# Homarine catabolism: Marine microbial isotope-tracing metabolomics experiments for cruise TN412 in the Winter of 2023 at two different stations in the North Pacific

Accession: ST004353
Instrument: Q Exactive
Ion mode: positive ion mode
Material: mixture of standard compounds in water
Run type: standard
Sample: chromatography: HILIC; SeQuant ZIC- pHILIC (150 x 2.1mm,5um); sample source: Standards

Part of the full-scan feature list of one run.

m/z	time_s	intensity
86.032	97	5.1e4
230.140	97	4.3e4
429.279	97	3.9e4
99.045	97	3.7e4
213.094	97	3.3e4
111.081	97	3.2e4
215.128	97	2.8e4
209.042	98	1.3e5
197.165	98	5.8e4
279.093	98	4.6e4
129.091	98	4.6e4
112.025	98	3.5e4
239.089	99	2.6e5
102.055	99	1.5e5
103.040	99	1.1e5
307.113	99	7.3e4
165.195	99	6.8e4
112.051	99	5.2e4
142.123	99	4.5e4
340.233	99	4.3e4
131.090	99	4.0e4
177.055	99	3.7e4
141.051	99	3.3e4
172.097	99	3.2e4
187.060	99	2.9e4
218.111	100	6.9e4
341.121	100	6.6e4
245.113	100	5.4e4
197.117	100	5.3e4
377.192	100	4.1e4
112.050	100	3.7e4
425.859	100	3.4e4
236.922	101	4.3e4
436.343	101	3.8e4
151.112	101	2.8e4
324.202	102	9.4e4
380.192	102	7.3e4
340.176	102	4.3e4
160.097	102	3.6e4
306.155	103	5.3e4
